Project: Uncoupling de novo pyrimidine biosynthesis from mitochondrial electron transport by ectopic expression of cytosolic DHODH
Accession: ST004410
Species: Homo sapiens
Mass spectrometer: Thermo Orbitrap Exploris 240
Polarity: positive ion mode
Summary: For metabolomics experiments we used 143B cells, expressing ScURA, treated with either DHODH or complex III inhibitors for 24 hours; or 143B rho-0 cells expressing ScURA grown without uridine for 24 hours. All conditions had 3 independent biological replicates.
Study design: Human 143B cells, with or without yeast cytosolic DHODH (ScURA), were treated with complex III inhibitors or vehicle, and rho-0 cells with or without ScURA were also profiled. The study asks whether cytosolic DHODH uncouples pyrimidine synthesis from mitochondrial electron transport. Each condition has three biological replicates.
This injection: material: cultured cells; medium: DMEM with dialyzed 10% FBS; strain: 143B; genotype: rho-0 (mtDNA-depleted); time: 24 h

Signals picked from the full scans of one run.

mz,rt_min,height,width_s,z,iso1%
749.286,7.27,1.6e5,11,-,-
128.804,7.27,1.5e5,6,-,-
147.169,7.27,1.3e5,7,-,-
166.063,7.27,1.3e5,9,-,-
100.077,7.27,1.3e5,6,-,-
258.124,7.28,1.0e6,10,-,-
534.187,7.28,5.6e5,10,2,48
277.084,7.28,5.1e5,8,-,-
642.739,7.28,4.7e5,11,-,-
543.173,7.28,2.8e5,4,-,-
70.023,7.28,8.8e4,17,-,-
129.066,7.30,1.1e6,4,-,-
398.147,7.30,1.4e5,11,-,-
427.161,7.30,1.4e5,8,-,-
258.330,7.30,1.1e5,10,-,-
223.181,7.30,1.1e5,6,-,-
166.086,7.30,7.1e4,7,-,-
312.165,7.31,1.3e5,6,-,-
131.082,7.31,7.7e4,9,-,-
389.180,7.33,3.4e5,6,-,-
456.056,7.33,2.7e5,20,-,-
282.096,7.33,2.3e5,7,-,-
170.058,7.33,2.1e5,14,-,-
375.199,7.33,1.7e5,15,-,-
220.133,7.33,1.2e5,9,-,-
178.123,7.33,1.1e5,7,-,-
228.196,7.33,8.7e4,16,-,-
487.199,7.33,7.8e4,7,-,-
622.209,7.33,7.3e4,6,-,-
147.076,7.35,6.2e5,7,-,-
196.118,7.35,1.2e5,16,-,-
281.089,7.35,1.2e5,3,-,-
112.087,7.35,1.0e5,13,-,-
267.144,7.35,9.7e4,7,-,-
493.175,7.35,8.4e4,4,-,-
165.112,7.35,7.4e4,9,-,-
230.096,7.36,3.0e5,9,1,26
133.074,7.36,2.8e5,9,-,-
302.074,7.36,1.3e5,6,-,-
317.193,7.36,9.9e4,8,-,-
91.052,7.36,9.0e4,6,-,-
238.564,7.36,8.2e4,5,-,-
684.203,7.36,7.8e4,10,-,-
122.081,7.36,7.3e4,8,-,-
224.113,7.36,6.4e4,9,-,-
587.176,7.38,3.2e5,10,-,-
330.140,7.38,1.1e5,17,-,-
350.290,7.38,1.1e5,13,-,-
156.991,7.38,9.5e4,8,-,-
384.150,7.38,8.8e4,13,-,-
133.060,7.38,7.3e4,16,-,-
235.022,7.38,6.8e4,4,-,-
251.124,7.39,7.2e5,12,1,14
386.169,7.39,4.2e5,9,-,-
250.051,7.39,3.5e5,9,-,-
335.095,7.39,2.9e5,7,-,-
198.049,7.39,1.6e5,6,-,-
328.187,7.39,1.5e5,7,-,-
212.088,7.39,1.2e5,7,-,-
191.111,7.39,8.4e4,11,-,-
710.097,7.39,6.7e4,7,-,-
732.555,7.39,6.7e4,10,-,-
193.134,7.39,6.2e4,6,-,-
205.118,7.39,5.0e4,6,-,-
129.062,7.41,2.5e5,3,-,-
406.132,7.41,2.3e5,9,-,-
176.092,7.41,1.8e5,20,-,-
269.211,7.41,1.3e5,14,-,-
216.067,7.41,1.2e5,7,-,-
126.137,7.41,7.9e4,3,-,-
350.121,7.41,7.3e4,11,-,-
172.097,7.41,5.4e4,8,-,-
106.086,7.42,2.4e5,10,-,-
235.634,7.42,2.4e5,12,-,-
365.105,7.42,1.8e5,9,-,-
298.097,7.42,1.1e5,14,-,-
163.133,7.42,8.6e4,16,-,-
609.158,7.42,8.4e4,7,-,-
279.159,7.42,6.5e4,6,-,-
367.198,7.42,5.7e4,6,-,-
84.044,7.44,1.1e6,4,-,-
83.060,7.44,9.0e5,9,-,-
405.209,7.44,7.4e5,10,1,20
688.115,7.44,3.3e5,7,1,29
132.079,7.44,2.7e5,8,-,-
322.143,7.44,1.9e5,8,-,-
123.040,7.44,9.4e4,7,-,-
448.143,7.44,8.0e4,9,-,-
102.091,7.44,6.7e4,14,-,-
565.194,7.44,5.8e4,7,-,-
374.037,7.44,5.0e4,4,-,-
352.055,7.45,2.3e5,11,-,-
170.096,7.45,8.0e4,14,-,-
313.176,7.45,6.8e4,6,-,-
74.015,7.45,5.0e4,7,-,-
275.135,7.47,5.7e5,6,1,12
224.164,7.47,3.6e5,467,-,-
436.150,7.47,1.1e5,8,-,-
659.139,7.47,9.4e4,6,-,-
199.169,7.47,9.0e4,13,-,-
